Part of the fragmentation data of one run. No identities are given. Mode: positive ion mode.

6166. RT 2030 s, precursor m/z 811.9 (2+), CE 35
mz[1223.5] = 72 / mz[1222.4] = 116 / mz[1221.5] = 69 / mz[1166.5] = 103 / mz[1165.5] = 271 / mz[1164.5] = 145 / mz[1066.5] = 102 / mz[1065.5] = 60 / mz[794.1] = 107 / mz[788.6] = 183 / mz[737.4] = 654 / mz[736.7] = 1000 / mz[728.5] = 79 / mz[723.0] = 246 / mz[681.0] = 395 / mz[680.2] = 717 / mz[667.0] = 144 / mz[666.1] = 192

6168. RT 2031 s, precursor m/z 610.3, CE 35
mz[578.2] = 72 / mz[577.2] = 237 / mz[449.2] = 237 / mz[448.2] = 1000 / mz[436.1] = 134 / mz[434.2] = 34 / mz[398.2] = 233 / mz[397.2] = 1000 / mz[368.1] = 101 / mz[366.3] = 49 / mz[365.2] = 144 / mz[236.1] = 97 / mz[224.1] = 32 / mz[195.1] = 183 / mz[174.1] = 31

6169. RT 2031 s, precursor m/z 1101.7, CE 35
mz[1083.4] = 237 / mz[1043.5] = 159 / mz[988.4] = 39 / mz[970.4] = 31 / mz[892.3] = 76 / mz[891.5] = 32 / mz[665.2] = 1000 / mz[647.3] = 278 / mz[607.2] = 100 / mz[504.3] = 48 / mz[486.2] = 80 / mz[485.2] = 150 / mz[391.1] = 31 / mz[339.2] = 61

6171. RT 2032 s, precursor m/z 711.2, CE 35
mz[359.1] = 1000 / mz[353.0] = 72 / mz[344.2] = 132 / mz[260.0] = 40

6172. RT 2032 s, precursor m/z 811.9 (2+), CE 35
mz[1223.6] = 65 / mz[1222.6] = 108 / mz[1166.5] = 146 / mz[1165.5] = 247 / mz[1164.5] = 134 / mz[1066.4] = 122 / mz[995.4] = 60 / mz[794.0] = 128 / mz[793.3] = 69 / mz[788.6] = 345 / mz[737.5] = 736 / mz[736.7] = 1000 / mz[723.5] = 130 / mz[722.8] = 191 / mz[681.0] = 427 / mz[680.2] = 718 / mz[667.1] = 104 / mz[666.2] = 296

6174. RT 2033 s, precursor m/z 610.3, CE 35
mz[578.2] = 101 / mz[577.2] = 232 / mz[449.2] = 236 / mz[448.1] = 1000 / mz[437.2] = 33 / mz[436.1] = 132 / mz[398.2] = 206 / mz[397.2] = 988 / mz[368.1] = 133 / mz[366.3] = 42 / mz[365.2] = 135 / mz[236.1] = 93 / mz[195.1] = 155 / mz[174.1] = 35

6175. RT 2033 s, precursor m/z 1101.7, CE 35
mz[1083.6] = 192 / mz[1043.3] = 226 / mz[892.4] = 66 / mz[891.4] = 38 / mz[834.3] = 41 / mz[665.2] = 1000 / mz[647.3] = 221 / mz[632.3] = 33 / mz[607.3] = 124 / mz[536.1] = 33 / mz[504.2] = 45 / mz[486.2] = 68 / mz[485.3] = 151 / mz[391.2] = 33 / mz[339.2] = 55

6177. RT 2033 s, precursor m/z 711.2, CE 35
mz[359.1] = 1000 / mz[353.1] = 61 / mz[344.2] = 130 / mz[329.1] = 39 / mz[260.2] = 45

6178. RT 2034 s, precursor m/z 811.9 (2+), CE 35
mz[1223.4] = 76 / mz[1222.4] = 144 / mz[1221.4] = 56 / mz[1166.5] = 107 / mz[1165.5] = 258 / mz[1164.5] = 102 / mz[1066.4] = 119 / mz[1065.5] = 72 / mz[793.8] = 52 / mz[788.5] = 251 / mz[737.5] = 549 / mz[736.7] = 1000 / mz[728.5] = 56 / mz[723.1] = 204 / mz[680.9] = 375 / mz[680.2] = 708 / mz[667.1] = 106 / mz[666.2] = 231

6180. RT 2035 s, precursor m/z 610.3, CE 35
mz[578.2] = 91 / mz[577.2] = 240 / mz[449.2] = 219 / mz[448.1] = 1000 / mz[436.2] = 126 / mz[434.2] = 33 / mz[398.2] = 237 / mz[397.2] = 982 / mz[368.2] = 109 / mz[366.2] = 57 / mz[365.2] = 146 / mz[236.2] = 82 / mz[224.3] = 33 / mz[195.1] = 179

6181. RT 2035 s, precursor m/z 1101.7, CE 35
mz[1083.5] = 186 / mz[1043.4] = 230 / mz[988.3] = 36 / mz[970.4] = 40 / mz[892.4] = 38 / mz[891.3] = 43 / mz[859.2] = 40 / mz[665.2] = 1000 / mz[647.2] = 300 / mz[607.2] = 106 / mz[536.2] = 36 / mz[504.2] = 44 / mz[486.3] = 74 / mz[485.3] = 166 / mz[391.2] = 41 / mz[339.2] = 54

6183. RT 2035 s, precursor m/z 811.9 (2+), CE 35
mz[1223.4] = 88 / mz[1222.4] = 136 / mz[1166.5] = 138 / mz[1165.5] = 272 / mz[1164.5] = 142 / mz[1067.4] = 59 / mz[1066.4] = 115 / mz[1065.4] = 59 / mz[793.7] = 129 / mz[788.5] = 274 / mz[737.5] = 688 / mz[736.7] = 1000 / mz[728.5] = 71 / mz[723.0] = 296 / mz[681.0] = 392 / mz[680.2] = 674 / mz[667.0] = 107 / mz[666.2] = 291

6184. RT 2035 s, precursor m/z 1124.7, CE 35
mz[1106.6] = 255 / mz[1105.5] = 51 / mz[1096.6] = 33 / mz[1067.6] = 98 / mz[1066.5] = 1000 / mz[1065.5] = 220 / mz[1038.6] = 52 / mz[995.5] = 92 / mz[994.4] = 32

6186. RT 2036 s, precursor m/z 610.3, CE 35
mz[578.3] = 85 / mz[577.2] = 238 / mz[449.2] = 246 / mz[448.2] = 1000 / mz[436.1] = 144 / mz[398.3] = 277 / mz[397.2] = 956 / mz[369.2] = 31 / mz[368.1] = 106 / mz[366.3] = 62 / mz[365.2] = 126 / mz[236.2] = 95 / mz[195.1] = 187 / mz[174.1] = 31

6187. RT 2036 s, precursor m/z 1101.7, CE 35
mz[1083.5] = 218 / mz[1043.3] = 215 / mz[988.4] = 38 / mz[970.4] = 44 / mz[892.3] = 56 / mz[891.4] = 59 / mz[834.3] = 47 / mz[665.2] = 1000 / mz[647.3] = 289 / mz[632.3] = 38 / mz[607.3] = 116 / mz[514.2] = 32 / mz[504.2] = 71 / mz[486.2] = 90 / mz[485.2] = 132 / mz[391.3] = 42 / mz[339.2] = 61

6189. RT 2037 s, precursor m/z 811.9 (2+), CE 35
mz[1223.4] = 63 / mz[1222.4] = 84 / mz[1166.5] = 110 / mz[1165.5] = 163 / mz[1164.4] = 61 / mz[1066.4] = 77 / mz[794.5] = 52 / mz[793.6] = 74 / mz[789.0] = 94 / mz[788.4] = 84 / mz[737.9] = 98 / mz[737.0] = 1000 / mz[723.5] = 104 / mz[722.7] = 79 / mz[681.3] = 92 / mz[680.4] = 653 / mz[666.9] = 78 / mz[666.2] = 127

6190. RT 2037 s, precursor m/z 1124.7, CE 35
mz[1106.6] = 247 / mz[1105.7] = 79 / mz[1096.6] = 41 / mz[1067.5] = 84 / mz[1066.5] = 1000 / mz[1065.6] = 249 / mz[1038.5] = 62 / mz[995.6] = 72 / mz[994.7] = 35 / mz[864.4] = 32

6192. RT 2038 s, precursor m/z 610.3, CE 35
mz[578.3] = 77 / mz[577.2] = 209 / mz[449.1] = 223 / mz[448.1] = 1000 / mz[437.2] = 31 / mz[436.1] = 144 / mz[398.3] = 236 / mz[397.2] = 964 / mz[368.1] = 106 / mz[366.2] = 56 / mz[365.2] = 144 / mz[236.1] = 93 / mz[195.1] = 173 / mz[174.2] = 31

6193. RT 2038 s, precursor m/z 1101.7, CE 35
mz[1083.6] = 224 / mz[1043.3] = 166 / mz[970.3] = 44 / mz[892.4] = 62 / mz[891.5] = 54 / mz[665.2] = 1000 / mz[647.2] = 270 / mz[632.3] = 30 / mz[607.2] = 116 / mz[504.2] = 60 / mz[486.3] = 62 / mz[485.3] = 156 / mz[391.3] = 47 / mz[339.1] = 57

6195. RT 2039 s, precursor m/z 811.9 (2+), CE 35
mz[1223.5] = 89 / mz[1222.5] = 175 / mz[1166.5] = 192 / mz[1165.5] = 262 / mz[1164.6] = 158 / mz[1066.3] = 140 / mz[794.1] = 154 / mz[788.9] = 205 / mz[788.3] = 148 / mz[737.4] = 1000 / mz[736.7] = 926 / mz[723.5] = 207 / mz[722.8] = 229 / mz[681.5] = 132 / mz[680.8] = 481 / mz[680.1] = 719 / mz[666.9] = 149 / mz[666.2] = 268

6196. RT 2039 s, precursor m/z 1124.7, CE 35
mz[1106.6] = 259 / mz[1105.6] = 91 / mz[1096.6] = 31 / mz[1067.5] = 80 / mz[1066.5] = 1000 / mz[1065.5] = 452 / mz[1038.5] = 52 / mz[1037.7] = 35 / mz[995.5] = 75 / mz[994.5] = 42 / mz[864.4] = 40

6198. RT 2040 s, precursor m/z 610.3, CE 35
mz[592.3] = 34 / mz[578.3] = 101 / mz[577.2] = 236 / mz[449.2] = 262 / mz[448.1] = 1000 / mz[437.2] = 35 / mz[436.2] = 104 / mz[398.2] = 236 / mz[397.2] = 965 / mz[368.2] = 125 / mz[366.3] = 59 / mz[365.2] = 142 / mz[236.2] = 101 / mz[195.1] = 182 / mz[174.2] = 35

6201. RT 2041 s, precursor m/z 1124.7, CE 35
mz[1106.5] = 254 / mz[1105.6] = 158 / mz[1067.5] = 66 / mz[1066.5] = 1000 / mz[1065.5] = 716 / mz[1038.6] = 62 / mz[1037.5] = 40 / mz[995.5] = 86 / mz[994.5] = 68 / mz[864.4] = 31 / mz[863.5] = 35

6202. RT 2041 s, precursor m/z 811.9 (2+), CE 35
mz[1223.5] = 76 / mz[1222.5] = 162 / mz[1166.4] = 99 / mz[1165.4] = 269 / mz[1164.4] = 116 / mz[1066.4] = 104 / mz[793.7] = 107 / mz[789.0] = 92 / mz[788.2] = 156 / mz[737.4] = 540 / mz[736.8] = 1000 / mz[728.2] = 72 / mz[723.5] = 90 / mz[722.8] = 171 / mz[681.0] = 271 / mz[680.2] = 754 / mz[667.0] = 128 / mz[666.2] = 227

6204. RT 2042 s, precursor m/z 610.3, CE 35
mz[592.2] = 36 / mz[578.2] = 91 / mz[577.2] = 230 / mz[449.2] = 249 / mz[448.2] = 1000 / mz[436.0] = 136 / mz[398.2] = 251 / mz[397.2] = 979 / mz[368.2] = 99 / mz[366.2] = 48 / mz[365.2] = 136 / mz[236.2] = 105 / mz[224.2] = 37 / mz[195.1] = 172

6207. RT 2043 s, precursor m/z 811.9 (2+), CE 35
mz[1222.5] = 107 / mz[1221.5] = 44 / mz[1166.4] = 78 / mz[1165.5] = 175 / mz[1164.5] = 84 / mz[1066.4] = 78 / mz[793.6] = 80 / mz[789.0] = 86 / mz[788.3] = 108 / mz[737.9] = 66 / mz[736.9] = 1000 / mz[728.5] = 51 / mz[723.5] = 65 / mz[722.8] = 148 / mz[680.9] = 253 / mz[680.2] = 500 / mz[667.0] = 85 / mz[666.2] = 157

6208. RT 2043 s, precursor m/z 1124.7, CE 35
mz[1106.5] = 265 / mz[1105.5] = 51 / mz[1096.5] = 35 / mz[1067.6] = 80 / mz[1066.6] = 1000 / mz[1065.7] = 346 / mz[1038.5] = 59 / mz[995.5] = 88 / mz[994.5] = 34 / mz[864.4] = 32

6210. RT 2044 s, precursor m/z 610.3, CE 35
mz[578.2] = 87 / mz[577.2] = 228 / mz[449.1] = 262 / mz[448.1] = 1000 / mz[436.0] = 129 / mz[398.2] = 259 / mz[397.2] = 947 / mz[368.1] = 114 / mz[366.2] = 52 / mz[365.2] = 142 / mz[348.2] = 32 / mz[236.2] = 89 / mz[195.1] = 172 / mz[174.2] = 35

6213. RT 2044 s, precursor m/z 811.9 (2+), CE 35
mz[1223.4] = 60 / mz[1222.5] = 87 / mz[1166.5] = 78 / mz[1165.5] = 129 / mz[1164.6] = 70 / mz[1066.4] = 69 / mz[995.3] = 43 / mz[793.6] = 68 / mz[788.6] = 114 / mz[738.0] = 100 / mz[737.0] = 1000 / mz[728.4] = 48 / mz[723.5] = 100 / mz[722.7] = 79 / mz[680.9] = 312 / mz[680.2] = 394 / mz[666.9] = 121 / mz[666.2] = 146

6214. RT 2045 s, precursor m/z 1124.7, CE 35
mz[1106.6] = 252 / mz[1105.6] = 82 / mz[1096.5] = 32 / mz[1067.5] = 85 / mz[1066.5] = 1000 / mz[1065.6] = 407 / mz[1038.5] = 56 / mz[995.5] = 82 / mz[994.5] = 45 / mz[864.4] = 32

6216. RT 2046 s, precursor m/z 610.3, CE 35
mz[578.3] = 82 / mz[577.2] = 231 / mz[449.2] = 243 / mz[448.1] = 1000 / mz[436.1] = 132 / mz[434.2] = 32 / mz[398.2] = 222 / mz[397.2] = 944 / mz[368.1] = 125 / mz[366.2] = 52 / mz[365.2] = 141 / mz[236.1] = 85 / mz[195.1] = 187

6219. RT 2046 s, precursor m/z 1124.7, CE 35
mz[1107.6] = 31 / mz[1106.6] = 284 / mz[1067.6] = 93 / mz[1066.5] = 1000 / mz[1065.6] = 213 / mz[1038.6] = 66 / mz[995.5] = 94 / mz[949.7] = 32

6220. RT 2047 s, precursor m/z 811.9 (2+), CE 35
mz[1223.5] = 87 / mz[1222.4] = 144 / mz[1221.4] = 66 / mz[1166.5] = 166 / mz[1165.4] = 283 / mz[1164.5] = 117 / mz[1066.4] = 105 / mz[1065.5] = 65 / mz[995.4] = 65 / mz[793.9] = 110 / mz[788.5] = 270 / mz[737.4] = 741 / mz[736.7] = 1000 / mz[723.0] = 303 / mz[681.0] = 445 / mz[680.2] = 692 / mz[667.0] = 139 / mz[666.2] = 261

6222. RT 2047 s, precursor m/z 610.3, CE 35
mz[592.2] = 32 / mz[578.3] = 92 / mz[577.2] = 253 / mz[449.2] = 256 / mz[448.2] = 967 / mz[436.1] = 119 / mz[434.2] = 32 / mz[398.2] = 226 / mz[397.2] = 1000 / mz[369.2] = 33 / mz[368.2] = 105 / mz[366.1] = 49 / mz[365.2] = 127 / mz[236.2] = 102 / mz[224.2] = 31 / mz[195.1] = 175

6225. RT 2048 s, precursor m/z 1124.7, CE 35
mz[1106.6] = 289 / mz[1105.7] = 82 / mz[1096.6] = 38 / mz[1067.6] = 70 / mz[1066.5] = 1000 / mz[1065.7] = 406 / mz[1038.6] = 62 / mz[995.6] = 82 / mz[994.7] = 46 / mz[864.4] = 51

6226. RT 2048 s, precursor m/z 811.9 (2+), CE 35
mz[1223.4] = 109 / mz[1222.5] = 151 / mz[1166.4] = 210 / mz[1165.5] = 263 / mz[1164.5] = 124 / mz[1066.4] = 89 / mz[1065.4] = 83 / mz[794.1] = 131 / mz[788.9] = 177 / mz[788.3] = 134 / mz[737.4] = 933 / mz[736.7] = 1000 / mz[723.5] = 154 / mz[722.8] = 207 / mz[680.9] = 541 / mz[680.1] = 704 / mz[666.6] = 298 / mz[665.8] = 70

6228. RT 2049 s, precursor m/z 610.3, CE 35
mz[592.2] = 31 / mz[578.2] = 82 / mz[577.2] = 261 / mz[449.3] = 211 / mz[448.2] = 1000 / mz[436.1] = 133 / mz[398.2] = 264 / mz[397.2] = 990 / mz[368.2] = 119 / mz[366.3] = 62 / mz[365.2] = 130 / mz[236.1] = 90 / mz[224.2] = 30 / mz[195.1] = 168 / mz[174.2] = 36

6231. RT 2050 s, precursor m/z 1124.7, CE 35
mz[1106.6] = 272 / mz[1105.6] = 116 / mz[1096.5] = 35 / mz[1067.7] = 47 / mz[1066.5] = 1000 / mz[1065.5] = 498 / mz[1038.6] = 56 / mz[1037.5] = 33 / mz[995.5] = 68 / mz[994.5] = 48 / mz[864.4] = 31

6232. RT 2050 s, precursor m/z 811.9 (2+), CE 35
mz[1223.5] = 76 / mz[1222.5] = 122 / mz[1166.4] = 126 / mz[1165.5] = 247 / mz[1164.5] = 91 / mz[1066.4] = 103 / mz[1065.4] = 71 / mz[793.6] = 117 / mz[788.5] = 249 / mz[737.4] = 616 / mz[736.7] = 1000 / mz[728.0] = 96 / mz[723.5] = 148 / mz[722.7] = 151 / mz[681.4] = 114 / mz[680.4] = 984 / mz[666.9] = 129 / mz[666.2] = 233

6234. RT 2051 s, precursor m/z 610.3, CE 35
mz[592.2] = 33 / mz[578.3] = 84 / mz[577.2] = 251 / mz[449.3] = 235 / mz[448.2] = 1000 / mz[436.1] = 122 / mz[398.2] = 248 / mz[397.2] = 942 / mz[368.2] = 126 / mz[366.3] = 45 / mz[365.2] = 130 / mz[236.1] = 114 / mz[195.1] = 166 / mz[174.1] = 34

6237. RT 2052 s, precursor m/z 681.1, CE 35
mz[353.1] = 35 / mz[329.1] = 1000 / mz[314.1] = 168 / mz[260.1] = 31

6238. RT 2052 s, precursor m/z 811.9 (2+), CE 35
mz[1223.4] = 127 / mz[1222.4] = 139 / mz[1166.5] = 172 / mz[1165.5] = 279 / mz[1164.5] = 122 / mz[1067.5] = 73 / mz[1066.4] = 124 / mz[995.4] = 63 / mz[794.0] = 154 / mz[788.7] = 329 / mz[737.4] = 1000 / mz[736.7] = 968 / mz[728.5] = 85 / mz[723.0] = 300 / mz[680.9] = 686 / mz[680.2] = 636 / mz[667.0] = 220 / mz[666.2] = 231

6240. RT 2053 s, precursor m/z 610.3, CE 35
mz[578.2] = 85 / mz[577.2] = 220 / mz[449.2] = 223 / mz[448.1] = 1000 / mz[437.1] = 32 / mz[436.1] = 117 / mz[398.2] = 237 / mz[397.2] = 971 / mz[368.1] = 123 / mz[366.2] = 35 / mz[365.2] = 140 / mz[236.2] = 98 / mz[224.2] = 37 / mz[195.2] = 173 / mz[174.1] = 36

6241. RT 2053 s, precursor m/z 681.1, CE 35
mz[353.1] = 35 / mz[329.1] = 1000 / mz[314.1] = 161 / mz[260.1] = 33

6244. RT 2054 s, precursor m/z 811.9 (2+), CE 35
mz[1223.5] = 140 / mz[1222.5] = 130 / mz[1166.5] = 188 / mz[1165.5] = 320 / mz[1164.4] = 166 / mz[1067.4] = 83 / mz[1066.5] = 123 / mz[1065.5] = 88 / mz[793.6] = 185 / mz[788.6] = 268 / mz[737.4] = 979 / mz[736.6] = 1000 / mz[728.1] = 90 / mz[722.9] = 312 / mz[680.9] = 735 / mz[680.1] = 727 / mz[667.0] = 225 / mz[666.2] = 268

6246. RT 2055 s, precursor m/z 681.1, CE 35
mz[353.0] = 33 / mz[329.1] = 1000 / mz[314.1] = 162 / mz[260.1] = 32

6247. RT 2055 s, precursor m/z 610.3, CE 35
mz[578.2] = 76 / mz[577.2] = 231 / mz[449.2] = 214 / mz[448.2] = 948 / mz[436.1] = 141 / mz[398.2] = 221 / mz[397.2] = 1000 / mz[368.2] = 108 / mz[366.2] = 39 / mz[365.2] = 148 / mz[236.1] = 100 / mz[224.2] = 33 / mz[195.1] = 165

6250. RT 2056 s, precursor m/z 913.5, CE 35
mz[853.1] = 694 / mz[840.6] = 545 / mz[784.5] = 1000 / mz[757.4] = 526 / mz[641.0] = 257 / mz[621.1] = 510

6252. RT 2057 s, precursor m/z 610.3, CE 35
mz[592.2] = 34 / mz[578.3] = 86 / mz[577.3] = 250 / mz[449.2] = 206 / mz[448.2] = 1000 / mz[437.3] = 38 / mz[436.2] = 118 / mz[434.3] = 34 / mz[398.2] = 250 / mz[397.2] = 983 / mz[368.1] = 108 / mz[366.2] = 53 / mz[365.2] = 141 / mz[236.2] = 85 / mz[195.1] = 179 / mz[174.2] = 32

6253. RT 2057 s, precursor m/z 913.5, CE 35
mz[877.1] = 444 / mz[867.0] = 665 / mz[854.1] = 1000 / mz[799.6] = 444 / mz[680.8] = 505 / mz[413.3] = 922

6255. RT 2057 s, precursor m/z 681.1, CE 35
mz[353.1] = 34 / mz[329.1] = 1000 / mz[314.1] = 157 / mz[260.0] = 36

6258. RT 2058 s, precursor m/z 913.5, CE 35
mz[896.3] = 409 / mz[882.4] = 669 / mz[855.7] = 225 / mz[767.5] = 559 / mz[766.3] = 209 / mz[724.3] = 1000 / mz[562.9] = 647 / mz[453.2] = 242

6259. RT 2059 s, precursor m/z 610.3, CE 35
mz[578.2] = 86 / mz[577.2] = 241 / mz[449.1] = 247 / mz[448.1] = 1000 / mz[436.1] = 145 / mz[434.2] = 34 / mz[398.3] = 253 / mz[397.2] = 958 / mz[368.2] = 103 / mz[366.1] = 63 / mz[365.2] = 121 / mz[236.2] = 79 / mz[224.2] = 31 / mz[195.1] = 166 / mz[174.2] = 31

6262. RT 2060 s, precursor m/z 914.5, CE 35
mz[882.3] = 185 / mz[868.5] = 367 / mz[856.9] = 141 / mz[794.1] = 1000 / mz[764.7] = 554 / mz[607.3] = 507 / mz[605.4] = 107

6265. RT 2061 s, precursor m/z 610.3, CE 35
mz[592.1] = 35 / mz[578.2] = 83 / mz[577.2] = 239 / mz[449.2] = 191 / mz[448.2] = 1000 / mz[436.1] = 122 / mz[398.2] = 223 / mz[397.2] = 954 / mz[368.1] = 113 / mz[366.2] = 52 / mz[365.2] = 136 / mz[336.2] = 30 / mz[236.2] = 86 / mz[224.3] = 35 / mz[195.1] = 172

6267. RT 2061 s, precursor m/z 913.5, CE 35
mz[895.8] = 394 / mz[866.7] = 1000 / mz[793.1] = 362 / mz[784.3] = 329 / mz[781.7] = 299 / mz[779.4] = 203 / mz[494.7] = 233

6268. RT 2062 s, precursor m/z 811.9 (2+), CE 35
mz[1223.5] = 66 / mz[1222.5] = 166 / mz[1166.5] = 108 / mz[1165.5] = 289 / mz[1164.6] = 155 / mz[1066.4] = 106 / mz[995.4] = 63 / mz[794.0] = 104 / mz[788.6] = 232 / mz[737.4] = 548 / mz[736.7] = 1000 / mz[728.4] = 75 / mz[723.5] = 106 / mz[722.8] = 192 / mz[681.0] = 378 / mz[680.2] = 758 / mz[667.0] = 101 / mz[666.2] = 259

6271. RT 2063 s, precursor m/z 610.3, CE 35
mz[578.2] = 91 / mz[577.2] = 221 / mz[449.2] = 221 / mz[448.2] = 993 / mz[437.1] = 32 / mz[436.1] = 121 / mz[398.2] = 267 / mz[397.1] = 1000 / mz[368.2] = 97 / mz[366.2] = 49 / mz[365.2] = 135 / mz[236.1] = 82 / mz[195.1] = 181 / mz[174.1] = 36

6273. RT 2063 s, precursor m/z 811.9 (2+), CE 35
mz[1222.5] = 171 / mz[1166.4] = 116 / mz[1165.4] = 250 / mz[1164.4] = 120 / mz[1066.4] = 121 / mz[1065.4] = 77 / mz[793.6] = 125 / mz[788.9] = 98 / mz[788.3] = 156 / mz[737.5] = 458 / mz[736.8] = 1000 / mz[728.5] = 76 / mz[723.5] = 93 / mz[722.8] = 192 / mz[680.9] = 325 / mz[680.2] = 716 / mz[667.0] = 117 / mz[666.2] = 229

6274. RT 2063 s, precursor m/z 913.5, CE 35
mz[895.0] = 1000 / mz[784.0] = 564 / mz[649.4] = 849 / mz[511.3] = 755 / mz[452.6] = 373 / mz[393.3] = 343 / mz[365.2] = 861 / mz[343.1] = 491 / mz[277.4] = 759

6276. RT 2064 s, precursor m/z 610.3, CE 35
mz[592.3] = 33 / mz[578.3] = 84 / mz[577.3] = 231 / mz[449.3] = 233 / mz[448.2] = 1000 / mz[436.1] = 118 / mz[398.2] = 200 / mz[397.2] = 966 / mz[368.1] = 96 / mz[366.2] = 40 / mz[365.2] = 123 / mz[236.1] = 89 / mz[195.1] = 169 / mz[174.2] = 32

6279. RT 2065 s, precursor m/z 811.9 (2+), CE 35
mz[1223.4] = 56 / mz[1222.5] = 91 / mz[1166.4] = 96 / mz[1165.4] = 196 / mz[1164.4] = 83 / mz[1066.4] = 80 / mz[793.6] = 92 / mz[789.0] = 77 / mz[788.3] = 105 / mz[737.9] = 79 / mz[737.0] = 1000 / mz[728.0] = 62 / mz[723.5] = 79 / mz[722.7] = 103 / mz[681.3] = 74 / mz[680.4] = 640 / mz[667.0] = 85 / mz[666.2] = 152

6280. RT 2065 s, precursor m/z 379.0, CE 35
mz[311.0] = 1000 / mz[310.0] = 675

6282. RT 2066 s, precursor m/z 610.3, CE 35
mz[592.2] = 31 / mz[578.2] = 73 / mz[577.2] = 218 / mz[449.2] = 209 / mz[448.1] = 992 / mz[436.1] = 138 / mz[434.2] = 32 / mz[398.2] = 238 / mz[397.2] = 1000 / mz[368.1] = 107 / mz[366.3] = 48 / mz[365.2] = 139 / mz[236.2] = 96 / mz[224.2] = 31 / mz[195.1] = 193

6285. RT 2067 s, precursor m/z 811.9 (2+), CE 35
mz[1223.4] = 79 / mz[1222.5] = 128 / mz[1221.6] = 69 / mz[1166.5] = 136 / mz[1165.5] = 276 / mz[1164.5] = 116 / mz[1067.4] = 70 / mz[1066.4] = 124 / mz[794.1] = 111 / mz[788.5] = 261 / mz[737.4] = 722 / mz[736.7] = 1000 / mz[728.5] = 74 / mz[723.0] = 255 / mz[680.9] = 446 / mz[680.2] = 729 / mz[666.9] = 146 / mz[666.2] = 260

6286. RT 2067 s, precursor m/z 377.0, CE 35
mz[309.0] = 1000 / mz[307.9] = 375

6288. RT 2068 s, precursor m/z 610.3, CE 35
mz[592.2] = 30 / mz[578.2] = 78 / mz[577.2] = 233 / mz[449.2] = 228 / mz[448.2] = 1000 / mz[437.2] = 33 / mz[436.2] = 125 / mz[434.2] = 35 / mz[398.3] = 241 / mz[397.2] = 989 / mz[368.2] = 116 / mz[366.2] = 44 / mz[365.2] = 146 / mz[236.1] = 102 / mz[224.2] = 34 / mz[195.1] = 172 / mz[174.2] = 33

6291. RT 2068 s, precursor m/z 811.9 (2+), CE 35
mz[1223.4] = 97 / mz[1222.5] = 139 / mz[1221.5] = 77 / mz[1166.4] = 152 / mz[1165.4] = 247 / mz[1164.4] = 122 / mz[1066.4] = 119 / mz[794.1] = 137 / mz[788.5] = 294 / mz[737.4] = 742 / mz[736.7] = 1000 / mz[728.6] = 98 / mz[723.3] = 140 / mz[722.7] = 157 / mz[681.0] = 484 / mz[680.2] = 743 / mz[666.9] = 200 / mz[666.1] = 231

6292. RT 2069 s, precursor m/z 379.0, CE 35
mz[311.0] = 1000 / mz[310.0] = 729

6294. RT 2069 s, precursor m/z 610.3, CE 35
mz[578.2] = 89 / mz[577.2] = 207 / mz[449.2] = 242 / mz[448.1] = 1000 / mz[436.2] = 114 / mz[434.3] = 33 / mz[398.2] = 233 / mz[397.2] = 988 / mz[369.2] = 30 / mz[368.2] = 114 / mz[366.2] = 55 / mz[365.2] = 143 / mz[236.1] = 81 / mz[195.2] = 168 / mz[174.1] = 34

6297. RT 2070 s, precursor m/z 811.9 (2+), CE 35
mz[1223.5] = 82 / mz[1222.5] = 134 / mz[1166.5] = 139 / mz[1165.4] = 230 / mz[1164.4] = 114 / mz[1066.5] = 126 / mz[1065.4] = 78 / mz[995.3] = 60 / mz[793.6] = 89 / mz[788.5] = 187 / mz[737.5] = 465 / mz[736.8] = 1000 / mz[728.1] = 90 / mz[723.0] = 192 / mz[681.5] = 123 / mz[680.4] = 951 / mz[667.1] = 135 / mz[666.2] = 236

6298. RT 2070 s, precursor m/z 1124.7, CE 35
mz[1106.6] = 270 / mz[1105.7] = 79 / mz[1096.5] = 39 / mz[1067.5] = 96 / mz[1066.6] = 1000 / mz[1065.7] = 356 / mz[1038.5] = 73 / mz[995.5] = 90 / mz[994.5] = 37 / mz[864.4] = 37

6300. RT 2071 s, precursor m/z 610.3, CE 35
mz[592.3] = 33 / mz[591.2] = 31 / mz[578.3] = 86 / mz[577.2] = 209 / mz[449.2] = 271 / mz[448.2] = 1000 / mz[437.3] = 35 / mz[436.2] = 136 / mz[398.3] = 297 / mz[397.2] = 955 / mz[368.1] = 131 / mz[366.2] = 77 / mz[365.2] = 143 / mz[236.1] = 124 / mz[224.2] = 36 / mz[195.0] = 201 / mz[174.2] = 34

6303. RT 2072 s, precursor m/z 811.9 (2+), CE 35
mz[1223.5] = 84 / mz[1222.5] = 104 / mz[1166.5] = 154 / mz[1165.4] = 230 / mz[1164.4] = 111 / mz[1066.4] = 92 / mz[794.1] = 124 / mz[793.3] = 63 / mz[788.6] = 227 / mz[737.4] = 792 / mz[736.7] = 801 / mz[728.0] = 85 / mz[723.5] = 146 / mz[722.7] = 149 / mz[681.3] = 138 / mz[680.4] = 1000 / mz[667.1] = 153 / mz[666.2] = 213

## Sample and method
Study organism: Spinacia oleracea
Acquired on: LTQ-FT (Thermo Fisher Scientific)
This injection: treatment: no film; tissue: leaf; cultivar: Nihon
Repository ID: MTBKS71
